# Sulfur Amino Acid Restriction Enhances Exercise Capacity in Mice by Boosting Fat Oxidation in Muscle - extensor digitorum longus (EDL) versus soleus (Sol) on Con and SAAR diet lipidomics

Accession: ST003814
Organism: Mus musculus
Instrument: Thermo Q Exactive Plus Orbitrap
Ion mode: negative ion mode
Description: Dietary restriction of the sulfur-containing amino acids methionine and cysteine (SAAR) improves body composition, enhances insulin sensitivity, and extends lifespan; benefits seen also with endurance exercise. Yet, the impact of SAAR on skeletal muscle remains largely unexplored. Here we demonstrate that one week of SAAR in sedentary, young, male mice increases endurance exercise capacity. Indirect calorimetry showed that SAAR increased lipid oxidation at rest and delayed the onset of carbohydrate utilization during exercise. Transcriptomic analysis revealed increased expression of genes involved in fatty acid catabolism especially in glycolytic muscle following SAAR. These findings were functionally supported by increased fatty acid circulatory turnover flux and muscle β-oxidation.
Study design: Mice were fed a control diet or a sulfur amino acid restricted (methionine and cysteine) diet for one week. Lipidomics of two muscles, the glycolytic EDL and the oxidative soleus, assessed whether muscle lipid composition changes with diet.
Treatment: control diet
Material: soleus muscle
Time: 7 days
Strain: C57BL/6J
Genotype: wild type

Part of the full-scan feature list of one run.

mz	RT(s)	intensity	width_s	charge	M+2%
536.067	593	2.0e5	7	-	-
973.630	593	1.8e5	7	1	-
491.098	593	1.8e5	8	-	-
591.441	593	1.7e5	8	-	-
375.290	593	1.5e5	60	-	-
298.193	593	1.4e5	4	-	-
813.430	593	1.4e5	8	-	-
664.965	593	1.4e5	11	-	-
271.119	593	1.2e5	13	-	-
207.139	593	1.1e5	28	-	-
229.108	593	1.1e5	10	-	-
431.317	595	4.8e5	10	1	-
383.317	595	2.6e5	10	-	-
351.290	595	1.8e5	25	-	-
656.393	595	1.7e5	7	-	-
670.409	595	1.3e5	7	-	-
567.333	595	1.2e5	8	-	-
488.098	595	1.0e5	18	-	-
439.380	596	3.0e5	11	-	-
631.458	596	1.2e5	7	-	-
993.860	598	9.0e5	7	1	25
848.566	598	2.5e5	11	1	-
491.411	598	2.0e5	11	-	-
409.369	599	7.3e5	15	1	-
301.045	599	4.4e5	8	-	-
793.629	599	4.0e5	8	1	-
530.197	599	3.6e5	18	1	-
359.177	599	3.1e5	22	1	31
386.195	599	3.0e5	14	-	-
819.649	599	3.0e5	8	1	-
864.561	599	2.3e5	19	1	-
837.624	599	2.0e5	4	-	-
499.364	599	1.9e5	11	-	-
679.633	599	1.9e5	7	-	-
485.349	599	1.7e5	8	-	-
786.640	599	1.4e5	7	-	-
547.226	599	1.4e5	19	-	-
437.192	599	1.2e5	19	-	-
523.473	599	1.1e5	17	-	-
507.311	599	1.1e5	19	-	-
725.642	600	5.9e5	8	1	-
811.587	600	2.7e5	12	1	-
436.206	600	1.8e5	31	-	-
842.478	600	1.6e5	15	-	-
253.254	600	1.5e5	20	-	-
683.595	602	5.0e5	12	1	-
686.569	602	3.3e5	11	1	-
381.262	602	1.3e5	8	-	-
423.348	602	1.1e5	7	-	-
393.337	603	4.9e5	11	1	-
465.223	603	4.1e5	18	1	-
659.550	603	3.7e5	11	1	39
775.620	603	2.8e5	21	-	-
302.053	603	2.5e5	19	-	-
497.421	603	2.5e5	18	1	-
999.869	603	2.1e5	6	-	-
385.169	603	2.1e5	8	-	-
807.609	603	1.6e5	13	-	-
861.450	603	1.3e5	14	-	-
657.511	603	1.1e5	10	-	-
953.829	604	6.3e5	11	1	35
965.759	604	4.7e5	14	-	-
758.955	604	3.5e5	12	1	-
335.220	604	3.3e5	15	-	-
862.444	604	2.7e5	14	1	-
912.560	604	2.6e5	31	-	-
404.296	604	2.3e5	13	-	-
858.597	604	2.2e5	12	-	-
734.942	604	2.1e5	12	1	36
481.298	604	1.8e5	17	-	-
790.640	604	1.8e5	11	-	-
464.056	604	1.6e5	14	-	-
795.588	604	1.4e5	10	-	-
480.414	604	1.4e5	11	-	-
379.230	604	1.4e5	12	-	-
762.937	604	1.4e5	13	-	-
831.645	604	1.3e5	7	-	-
595.494	604	1.3e5	25	-	-
817.630	604	1.2e5	10	-	-
875.486	604	1.1e5	7	-	-
813.597	606	9.7e5	14	1	20
699.600	606	9.1e5	12	1	13
397.205	606	5.1e5	14	1	-
831.556	606	4.9e5	14	1	30
555.442	606	3.7e5	10	1	-
439.252	606	3.6e5	19	1	-
367.322	606	3.0e5	11	-	-
760.307	606	2.9e5	13	1	-
763.285	606	2.2e5	13	1	-
507.441	606	2.2e5	8	1	-
302.392	606	2.1e5	21	-	-
736.231	606	2.0e5	13	1	-
462.059	606	1.7e5	18	-	-
707.427	606	1.7e5	14	-	-
817.540	606	1.5e5	11	-	-
369.205	606	1.4e5	18	-	-
577.424	606	1.4e5	10	-	-
543.442	606	1.4e5	7	-	-
834.603	606	1.2e5	14	-	-
779.588	607	5.6e5	14	1	38
425.400	607	3.7e5	11	1	-
860.449	607	2.6e5	15	-	-
537.452	607	2.2e5	20	-	-
495.442	607	2.1e5	14	1	-
829.632	607	2.0e5	8	1	-
997.764	607	2.0e5	12	1	-
405.300	607	1.6e5	25	-	-
415.322	607	1.5e5	11	-	-
993.789	607	1.4e5	10	1	-
538.456	607	1.3e5	11	-	-
416.022	607	1.2e5	48	-	-
787.620	607	1.1e5	10	-	-
482.430	607	1.1e5	14	-	-
610.409	609	6.8e5	11	1	-
941.829	609	4.7e5	10	1	23
857.594	609	3.4e5	15	-	-
806.607	609	3.2e5	17	-	-
789.637	609	2.8e5	12	-	-
966.763	609	2.8e5	12	1	-
479.374	609	1.6e5	21	-	-
794.497	609	1.5e5	45	-	-
369.301	609	1.4e5	28	-	-
736.202	609	1.4e5	10	-	-
505.426	609	1.2e5	17	-	-
805.611	609	1.2e5	15	-	-
302.384	609	1.1e5	15	-	-
282.244	610	1.9e5	8	-	-
525.452	610	1.8e5	13	-	-
425.218	610	1.8e5	11	-	-
253.344	610	1.1e5	10	-	-
313.165	610	1.1e5	10	-	-
291.233	611	2.8e5	18	1	-
831.492	611	1.5e5	14	1	-
785.447	611	1.3e5	7	-	-
319.228	611	1.3e5	13	-	-
372.291	613	9.0e5	10	1	-
499.364	613	3.6e5	11	1	-
242.176	613	3.3e5	11	-	-
896.566	613	3.0e5	22	-	-
270.252	613	1.9e5	38	-	-
282.252	613	1.9e5	15	-	-
641.427	613	1.6e5	13	1	-
421.369	614	4.5e5	20	1	-
395.353	614	2.7e5	14	-	-
854.519	616	5.6e5	45	-	-
311.259	617	1.4e5	15	-	-
846.551	617	1.3e5	24	1	-
459.361	618	3.8e5	10	1	31
505.388	618	2.0e5	10	1	-
486.380	618	1.5e5	10	-	-
323.221	620	6.2e5	8	1	-
956.587	620	5.6e5	29	1	22
713.583	620	1.3e5	13	1	-
904.556	620	1.2e5	25	1	-
478.253	620	1.1e5	48	-	-
749.562	620	1.0e5	10	-	-
386.328	621	6.8e5	8	1	-
335.179	621	1.3e5	10	-	-
757.611	623	3.6e5	11	1	-
760.588	623	2.8e5	8	1	-
655.444	623	2.5e5	10	1	-
733.567	623	2.2e5	13	1	-
397.332	623	1.7e5	11	-	-
894.550	623	1.2e5	24	1	-
493.426	624	6.5e5	15	1	-
497.291	624	3.1e5	10	1	-
439.416	624	2.0e5	10	1	-
556.422	624	1.5e5	14	-	-
368.316	624	1.1e5	7	-	-
409.236	625	5.4e5	10	1	-
283.243	625	3.5e5	8	1	-
855.523	625	3.0e5	45	-	-
259.816	625	2.3e5	82	-	-
467.374	625	1.4e5	28	-	-
293.249	625	1.1e5	42	-	-
257.819	627	6.2e5	78	-	-
461.348	627	3.2e5	8	1	-
488.075	627	1.8e5	8	-	-
837.512	627	1.6e5	34	-	-
490.072	627	1.5e5	8	-	-
337.194	627	1.4e5	11	-	-
696.426	627	1.3e5	11	1	-
776.620	627	1.2e5	28	1	-
361.236	628	9.1e5	10	1	-
349.158	628	6.1e5	10	1	-
979.845	628	2.1e5	10	1	-
975.548	628	1.9e5	10	1	-
555.325	628	1.9e5	10	1	-
205.160	628	1.3e5	10	-	-
963.585	628	1.1e5	10	1	-
856.532	630	1.9e5	41	-	-
583.473	630	1.5e5	8	-	-
872.566	630	1.4e5	21	1	-
341.306	630	1.4e5	23	-	-
339.233	630	1.1e5	18	-	-
773.642	630	1.1e5	20	1	-
295.264	631	3.8e5	14	1	-
732.294	631	3.8e5	8	1	-
836.509	631	2.8e5	39	-	-
482.068	631	2.6e5	13	1	58
746.169	631	2.1e5	8	1	52
242.176	632	5.6e5	11	1	-
223.028	632	2.6e5	11	-	-
709.469	632	1.7e5	6	-	-
719.150	632	1.6e5	8	1	83
932.587	632	1.2e5	37	-	-
313.078	632	1.1e5	10	-	-
315.233	634	8.3e5	24	1	-
661.470	634	5.9e5	7	1	-
467.410	634	3.6e5	11	1	-
763.466	635	8.0e5	7	1	26
427.234	635	7.0e5	10	1	-
861.501	635	5.6e5	11	1	17
770.663	635	2.4e5	10	1	-
767.688	635	1.8e5	11	1	-
471.260	635	1.2e5	7	-	-
444.224	635	1.1e5	8	-	-
669.459	637	4.6e5	11	1	12
581.479	637	3.4e5	18	1	-
637.469	637	1.8e5	11	1	-
506.093	637	1.1e5	8	-	-
341.270	638	8.2e5	13	1	-
755.475	638	6.3e5	10	1	-
791.451	638	6.1e5	10	1	41
818.468	638	4.6e5	10	1	-
220.147	638	4.6e5	15	1	-
551.468	638	2.7e5	29	1	-
415.322	638	2.1e5	11	1	-
920.566	638	1.8e5	28	1	-
670.409	638	1.2e5	10	-	-
887.619	640	1.9e5	11	1	-
766.614	640	1.9e5	14	-	-
383.354	640	1.4e5	14	-	-
820.513	640	1.3e5	36	1	-
405.223	641	6.5e5	10	1	-
523.473	641	3.4e5	14	1	-
303.408	641	2.5e5	8	-	-
553.484	641	2.4e5	11	1	-
221.842	641	2.1e5	78	-	-
665.501	641	1.9e5	13	1	-
461.327	641	1.7e5	10	-	-
341.248	641	1.5e5	15	-	-
589.447	641	1.3e5	10	-	-
949.604	641	1.3e5	7	1	-
425.364	641	1.1e5	29	-	-
586.469	642	1.5e5	11	-	-
737.285	642	1.3e5	22	-	-
389.306	642	1.2e5	50	-	-
699.190	644	6.1e5	13	1	70
477.359	644	1.9e5	11	-	-
994.523	644	1.9e5	10	1	-
443.195	644	1.3e5	15	-	-
371.220	644	1.2e5	10	-	-
399.221	645	7.1e5	13	1	-
607.474	645	5.0e5	10	1	23
441.267	645	4.3e5	8	1	-
361.192	645	4.3e5	13	1	-
753.280	645	3.7e5	17	1	-
519.312	645	3.4e5	10	1	-
388.211	645	3.4e5	13	-	-
711.459	645	3.3e5	11	1	-
532.213	645	2.4e5	10	1	-
483.314	645	2.2e5	8	-	-
587.504	645	1.9e5	8	1	-
549.242	645	1.8e5	13	-	-
955.677	645	1.6e5	8	1	-
365.268	645	1.6e5	14	-	-
978.526	645	1.4e5	8	-	-
633.490	645	1.2e5	6	-	-
511.400	645	1.2e5	13	-	-
502.296	645	1.1e5	11	-	-
481.113	645	1.1e5	8	-	-
467.239	647	5.8e5	15	1	-
416.317	647	1.7e5	7	-	-
249.150	647	1.4e5	42	-	-
999.561	647	1.3e5	10	-	-
892.592	647	1.3e5	20	-	-
584.454	647	1.1e5	25	-	-
304.065	648	1.7e5	17	-	-
626.271	648	1.7e5	10	-	-
415.216	648	1.6e5	8	-	-
468.089	648	1.2e5	7	-	-
464.074	649	8.7e5	8	1	102
355.322	649	1.7e5	36	-	-
924.596	649	1.6e5	8	-	-
818.499	649	1.5e5	18	-	-
745.462	649	1.4e5	8	-	-
471.348	649	1.3e5	8	-	-
391.322	649	1.3e5	11	-	-
227.129	649	1.1e5	13	-	-
750.305	651	8.1e5	27	1	-
663.458	651	5.7e5	8	1	-
734.310	651	4.9e5	49	-	-
325.275	651	4.2e5	11	-	-
983.875	651	3.8e5	17	1	-
946.525	651	2.9e5	11	-	-
555.322	651	2.3e5	7	-	-
439.379	651	2.0e5	18	-	-
860.680	651	1.8e5	7	-	-
739.585	652	8.3e5	11	1	-
219.855	652	6.8e5	10	-	-
414.079	652	6.6e5	10	-	-
697.461	652	6.3e5	12	-	-
223.886	652	5.2e5	10	-	-
472.298	652	4.6e5	8	-	-
699.601	652	4.5e5	7	-	-
685.396	652	4.2e5	17	1	-
236.105	652	4.0e5	11	-	-
481.426	652	3.8e5	12	-	-
432.114	652	3.3e5	8	-	-
930.527	652	2.9e5	14	1	-
485.312	652	2.7e5	8	-	-
726.261	652	2.5e5	21	-	-
490.147	652	2.4e5	11	-	-
751.576	652	2.4e5	10	-	-
997.764	652	1.3e5	11	-	-
961.565	652	1.3e5	27	-	-
673.468	652	1.2e5	11	-	-
433.113	653	8.5e5	10	-	-
440.155	653	8.2e5	10	1	64
430.113	653	5.8e5	10	-	-
254.843	653	5.4e5	10	-	-
388.285	653	5.3e5	8	1	-
340.203	653	5.3e5	7	-	-
811.676	653	4.9e5	10	1	-
473.282	653	4.4e5	12	1	-
501.242	653	4.3e5	11	-	-
255.626	653	3.5e5	11	-	-
636.338	653	3.4e5	7	-	-
254.585	653	3.3e5	6	-	-
409.311	653	3.2e5	8	-	-
381.337	653	3.2e5	42	-	-
435.115	653	3.1e5	8	-	-
429.112	653	3.0e5	8	-	-
991.578	653	3.0e5	7	-	-
411.348	653	2.6e5	8	-	-
361.237	653	1.1e5	8	-	-
355.158	655	9.5e5	10	1	-
221.852	655	5.6e5	8	-	-
732.294	655	5.2e5	29	-	-
427.114	655	5.1e5	11	-	-
431.112	655	4.5e5	11	-	-
440.118	655	3.7e5	8	-	-
309.173	655	3.7e5	8	-	-
254.845	655	3.3e5	7	-	-
442.115	655	3.1e5	6	-	-
488.151	655	3.1e5	11	-	-
484.213	655	3.1e5	10	-	-
223.849	655	3.0e5	8	-	-
294.179	655	2.9e5	10	-	-
638.336	655	2.5e5	7	-	-
254.974	655	1.4e5	10	-	-
245.103	655	1.3e5	36	-	-
451.416	656	7.1e5	15	1	-
353.210	656	4.8e5	11	-	-
351.221	656	4.7e5	8	-	-
313.192	656	3.8e5	12	-	-
893.679	656	3.5e5	10	-	-
698.465	656	3.2e5	10	-	-
928.512	656	2.2e5	11	-	-
573.489	656	2.2e5	10	-	-
255.885	656	1.8e5	10	-	-
516.312	656	1.2e5	12	-	-
255.622	658	3.1e5	14	-	-
521.457	658	3.1e5	28	-	-
981.549	658	2.6e5	6	1	63
850.581	659	2.8e5	34	-	-
300.205	659	2.2e5	11	-	-
700.603	659	1.6e5	4	-	-
941.595	659	1.4e5	6	-	-
565.484	659	1.4e5	36	-	-
791.635	659	1.4e5	6	-	-
667.551	659	1.3e5	18	-	-
329.249	660	9.1e5	10	-	-
746.609	660	3.1e5	65	-	-
539.468	660	2.9e5	15	-	-
813.598	660	2.4e5	11	1	-
735.313	660	1.7e5	48	-	-
875.585	660	1.5e5	25	-	-
340.211	660	1.3e5	8	-	-
834.585	660	1.2e5	13	-	-
431.194	660	1.2e5	11	-	-
679.552	660	1.2e5	18	-	-
880.571	662	6.4e5	14	1	20
553.484	662	2.4e5	13	-	-
250.146	662	1.7e5	14	-	-
379.283	662	1.5e5	15	-	-
940.591	662	1.3e5	38	-	-
393.268	662	1.2e5	15	-	-
249.150	662	1.2e5	63	-	-
862.593	662	1.1e5	7	-	-
471.333	663	1.1e5	14	-	-
435.384	665	4.0e5	11	1	-
878.556	665	2.9e5	18	1	-
897.479	665	1.5e5	11	1	49
459.327	665	1.4e5	11	-	-
309.280	665	1.2e5	21	-	-
736.457	665	1.2e5	10	-	-
791.487	665	1.1e5	10	1	-
549.489	665	1.1e5	14	-	-
